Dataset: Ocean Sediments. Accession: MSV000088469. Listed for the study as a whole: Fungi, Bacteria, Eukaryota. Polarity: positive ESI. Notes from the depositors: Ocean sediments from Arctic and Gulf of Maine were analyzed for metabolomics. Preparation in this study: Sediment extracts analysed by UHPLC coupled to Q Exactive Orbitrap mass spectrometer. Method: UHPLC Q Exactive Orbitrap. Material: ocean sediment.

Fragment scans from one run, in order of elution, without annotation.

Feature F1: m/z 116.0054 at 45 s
70.0658[22%]|74.9315[21%]|74.9382[34%]|75.0267[17%]|86.0041[42%]|92.9486[38%]|93.0371[100%]|95.0094[20%]|110.9590[16%]|116.0056[11%]

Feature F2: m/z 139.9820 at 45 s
80.9457[12%]|95.0860[14%]|98.0606[4%]|98.9558[4%]|112.0762[4%]|116.9662[100%]|116.9724[33%]|123.0804[4%]|139.9820[41%]

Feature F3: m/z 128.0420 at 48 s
82.0143[50%]|86.9932[74%]|100.0247[100%]|105.0036[67%]|110.0089[17%]|118.0350[24%]|123.0140[7%]

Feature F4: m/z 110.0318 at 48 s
82.0143[34%]|86.9932[100%]|100.0247[75%]|105.0036[99%]

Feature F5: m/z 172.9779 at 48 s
105.0037[23%]|123.0142[10%]|131.0190[9%]|134.9990[30%]|144.9833[5%]|145.0345[13%]|153.0095[23%]|154.9778[14%]|155.0192[10%]|162.9938[100%]

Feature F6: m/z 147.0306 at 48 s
79.0218[4%]|119.0012[6%]|129.0204[8%]|137.0117[100%]

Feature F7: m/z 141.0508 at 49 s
100.0248[10%]|101.0087[7%]|101.0255[36%]|105.0036[5%]|114.0403[6%]|118.0352[7%]|119.0192[100%]|119.0362[25%]|132.0506[6%]|137.0295[48%]

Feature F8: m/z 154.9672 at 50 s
77.0090[21%]|95.0194[12%]|131.0191[6%]|132.0206[6%]|134.9990[8%]|137.0118[100%]|145.0346[5%]|153.0095[6%]

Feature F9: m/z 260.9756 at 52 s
134.9988[8%]|137.0117[8%]|153.0093[5%]|155.0222[4%]|162.9936[11%]|165.0066[12%]|190.9886[33%]|200.9727[9%]|218.9834[100%]

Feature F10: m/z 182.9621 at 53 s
116.9884[10%]|134.9989[89%]|137.0117[11%]|144.9830[8%]|153.0094[54%]|155.0225[5%]|162.9937[100%]|165.0068[17%]|172.9779[9%]

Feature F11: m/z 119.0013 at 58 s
77.0089[22%]|78.0097[5%]|83.0148[8%]|86.9932[6%]|95.0193[9%]|100.0013[5%]|100.0247[28%]|101.0255[100%]|105.0035[34%]|108.0167[25%]

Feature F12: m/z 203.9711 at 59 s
136.9963[10%]|137.9972[33%]|155.0069[8%]|156.0077[28%]|164.9913[9%]|165.9921[48%]|175.9764[7%]|192.9862[8%]|193.9874[100%]|203.9716[15%]

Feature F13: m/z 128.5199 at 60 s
82.0140[100%]|83.0147[20%]|86.9928[97%]|87.9935[20%]|100.0243[12%]|105.0031[27%]|106.0038[6%]|110.0084[67%]|111.0095[15%]

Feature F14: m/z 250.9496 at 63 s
149.0120[6%]|159.0315[5%]|162.9933[19%]|172.9790[5%]|190.9889[100%]|232.9665[5%]|233.0358[6%]

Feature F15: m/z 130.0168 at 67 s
70.9803[6%]|84.0118[8%]|88.9908[20%]|102.0223[82%]|107.0012[100%]|120.0327[37%]|125.0115[30%]|130.0168[58%]

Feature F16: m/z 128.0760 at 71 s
82.0144[27%]|85.0514[16%]|86.0485[13%]|86.0548[19%]|86.9932[48%]|100.0247[67%]|105.0036[53%]|110.0089[9%]|118.0351[19%]|128.0762[100%]

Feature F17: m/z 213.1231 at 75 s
136.9670[6%]|139.9543[13%]|154.9778[97%]|157.9649[8%]|172.9884[100%]

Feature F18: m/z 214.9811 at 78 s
136.9671[6%]|139.9544[13%]|154.9778[93%]|157.9650[7%]|172.9885[100%]|214.9812[11%]

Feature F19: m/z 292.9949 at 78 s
136.9669[8%]|139.9542[5%]|154.9778[100%]|172.9884[96%]|214.9811[76%]|232.9917[74%]

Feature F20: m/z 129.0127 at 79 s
99.0113[53%]|100.0009[10%]|101.0051[10%]|108.0163[100%]

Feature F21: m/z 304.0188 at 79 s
137.0120[6%]|165.0068[12%]|167.0034[29%]|184.0122[10%]|185.0139[35%]|226.0056[13%]|227.0065[90%]|229.9931[13%]|244.0155[17%]|245.0166[100%]

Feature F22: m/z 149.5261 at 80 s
99.0114[12%]|102.0552[5%]|104.0530[17%]|108.0166[100%]|131.0069[5%]|133.0316[12%]|138.0179[11%]

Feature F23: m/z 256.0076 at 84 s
154.9778[62%]|157.9650[7%]|160.9516[4%]|172.9884[100%]|214.9812[45%]|232.9917[51%]

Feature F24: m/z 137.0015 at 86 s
76.9988[18%]|79.0218[6%]|86.0040[76%]|95.0092[24%]|107.0002[24%]|108.9950[6%]|110.0351[5%]|116.0054[100%]|120.0016[11%]|125.0105[6%]

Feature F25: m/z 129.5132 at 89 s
99.0113[31%]|100.0010[10%]|100.0097[11%]|101.0053[19%]|108.0164[100%]|109.0147[37%]

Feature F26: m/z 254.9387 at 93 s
194.9358[100%]|254.9402[4%]

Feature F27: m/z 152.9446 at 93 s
74.9315[100%]|79.0219[40%]|93.0373[7%]|106.9790[7%]|107.0527[6%]|107.9830[6%]|135.0636[5%]|135.0914[9%]|136.0310[7%]|150.9510[11%]

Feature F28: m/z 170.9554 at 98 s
74.9315[8%]|97.0514[7%]|127.0728[21%]|139.0727[100%]

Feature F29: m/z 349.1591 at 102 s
85.0290[7%]|139.0727[36%]|165.0882[7%]|193.0833[7%]|211.0938[100%]|223.0938[90%]|349.1566[6%]

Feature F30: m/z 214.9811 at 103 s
139.9543[8%]|154.9778[76%]|157.9650[12%]|172.9884[100%]|214.9811[10%]
